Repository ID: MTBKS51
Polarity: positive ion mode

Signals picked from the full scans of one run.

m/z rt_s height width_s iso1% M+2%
679.480 1066 5.9e1 4 - -
665.664 1066 5.4e1 6 - -
734.539 1066 4.2e1 5 - -
467.417 1066 1.4e2 16 - -
546.474 1066 1.3e2 5 - -
540.431 1066 8.9e1 6 - -
482.823 1066 8.0e1 15 - -
322.292 1066 7.0e1 12 - -
704.691 1066 6.6e1 9 - -
525.849 1067 1.5e2 5 - -
422.354 1067 1.0e2 22 - -
457.342 1067 9.7e1 5 - -
668.573 1067 9.1e1 4 - -
527.524 1067 5.7e1 6 - -
369.309 1067 5.0e1 7 - -
658.515 1067 1.3e2 5 - -
657.530 1067 1.1e2 3 - -
504.827 1067 9.4e1 6 - -
746.566 1067 9.3e1 10 - -
338.334 1067 5.6e1 8 - -
505.826 1067 5.6e1 5 - -
463.805 1068 1.2e2 5 - -
483.821 1068 7.4e1 5 - -
104.008 1069 1.3e2 2 - -
193.980 1069 1.3e2 2 - -
271.873 1069 1.0e2 2 - -
275.884 1069 8.8e1 4 - -
108.962 1069 8.1e1 3 - -
482.819 1069 1.0e2 5 - -
144.922 1069 9.6e1 2 - -
224.990 1070 5.3e1 4 - -
148.934 1071 8.4e1 4 - -
170.962 1071 6.6e1 4 - -
178.989 1071 3.7e1 5 - -
286.834 1071 8.2e1 3 - -
283.828 1071 4.3e1 2 - -
284.835 1072 1.0e2 4 - -
318.860 1072 5.6e1 2 - -
279.851 1072 4.6e1 3 - -
328.876 1072 8.9e1 3 32 -
130.008 1072 8.7e1 12 - -
308.876 1072 7.9e1 3 - -
270.884 1072 7.5e1 11 - -
254.906 1072 3.4e1 3 - -
300.890 1073 1.4e2 6 - -
158.003 1073 1.2e2 15 - -
293.853 1073 8.4e1 7 - -
165.983 1073 5.0e1 11 - -
250.974 1073 4.8e1 2 - -
139.992 1073 4.3e1 5 - -
289.853 1073 1.2e2 7 - -
163.992 1073 5.8e1 8 - -
253.837 1073 3.7e1 7 - -
402.775 1073 3.5e1 3 - -
126.960 1074 4.7e1 5 - -
127.967 1074 3.5e1 7 - -
277.859 1074 7.8e1 9 - -
112.962 1074 6.1e1 7 - -
305.876 1075 8.7e1 5 - -
307.872 1075 7.7e1 4 - -
112.959 1075 5.6e1 7 - -
138.994 1075 5.5e1 3 - -
109.022 1075 4.5e1 5 - -
314.880 1075 3.8e1 7 - -
275.885 1075 9.9e1 8 - -
105.963 1075 8.5e1 6 - -
512.820 1075 3.9e1 4 - -
109.020 1075 3.6e1 12 - -
304.879 1076 1.1e2 5 - -
169.975 1076 1.1e2 8 - -
494.804 1076 4.7e1 9 - -
140.959 1076 4.7e1 10 - -
406.782 1076 4.3e1 7 - -
254.856 1077 9.9e1 12 - -
263.867 1077 6.2e1 6 - -
184.985 1077 6.2e1 7 - -
298.883 1077 5.7e1 3 - -
102.013 1077 5.2e1 15 - -
371.780 1077 4.5e1 5 - -
147.968 1077 1.0e2 14 - -
300.894 1077 8.5e1 6 - -
110.519 1077 7.4e1 14 - -
276.891 1077 6.2e1 5 - -
262.865 1077 5.2e1 11 - -
416.778 1077 3.4e1 7 - -
139.965 1078 1.4e2 17 - -
297.875 1078 1.3e2 4 - -
254.854 1078 1.1e2 5 - -
183.985 1078 8.3e1 9 - -
138.996 1078 5.4e1 4 - -
260.874 1078 5.2e1 4 - -
180.992 1078 4.3e1 4 - -
597.642 1078 3.3e1 8 - -
169.978 1078 1.1e2 13 - -
156.971 1078 9.7e1 16 - -
453.779 1078 6.3e1 7 - -
247.940 1078 5.8e1 16 - -
408.781 1079 1.3e2 14 - -
145.933 1079 6.3e1 5 - -
480.708 1079 5.7e1 7 - -
263.863 1080 6.4e1 3 - -
105.963 1080 5.8e1 12 - -
180.988 1080 4.0e1 4 - -
305.882 1080 5.1e1 3 - -
129.959 1080 3.9e1 7 - -
509.709 1080 3.8e1 5 - -
363.786 1081 1.2e2 9 - -
299.887 1081 1.1e2 4 - -
304.885 1081 9.8e1 9 - -
294.859 1081 4.2e1 6 - -
260.878 1082 5.7e1 4 - -
247.937 1082 5.3e1 5 - -
131.971 1082 4.2e1 11 - -
114.966 1083 1.3e2 22 - -
318.788 1083 5.6e1 11 - -
361.790 1083 3.5e1 7 - -
270.882 1083 3.4e1 4 - -
142.962 1084 1.3e2 23 - -
509.708 1084 3.6e1 9 - -
259.885 1084 9.5e1 13 - -
303.883 1084 6.5e1 3 - -
244.865 1084 4.5e1 13 - -
263.864 1085 5.7e1 12 - -
143.960 1085 6.5e1 77 - -
480.713 1086 5.2e1 7 - -
112.958 1086 3.5e1 10 - -
115.967 1086 7.7e1 21 13 42
259.889 1086 7.4e1 6 - -
297.880 1089 3.7e1 5 - -
254.860 1089 4.7e1 3 - -
303.874 1090 3.6e1 4 - -
145.928 1091 3.8e1 7 - -
408.783 1092 5.2e1 9 - -
363.790 1094 4.8e1 6 - -
246.859 1097 1.0e2 12 - -
145.931 1101 5.8e1 10 - -
258.884 1108 5.6e1 4 - -
145.931 1108 4.6e1 5 - -
246.861 1110 6.0e1 10 - -
258.880 1112 4.3e1 16 - -
139.963 1115 4.5e1 5 - -
182.968 1115 3.6e1 10 - -
146.937 1116 4.1e1 16 - -
145.928 1118 4.3e1 8 - -
246.862 1118 4.1e1 14 - -
139.966 1119 4.1e1 8 - -
158.962 1122 9.5e1 4 - -
158.001 1122 3.4e1 12 - -
158.959 1125 8.4e1 8 - -
145.933 1128 5.1e1 5 - -
107.951 1128 3.9e1 34 - -
146.936 1136 4.8e1 49 - -
128.951 1145 4.8e1 6 - -
145.928 1146 5.2e1 4 - -
145.931 1147 5.2e1 13 - -
130.965 1151 4.2e1 23 - -
145.931 1158 6.0e1 13 - -
158.958 1162 6.8e1 6 - -
128.949 1163 5.6e1 19 - -
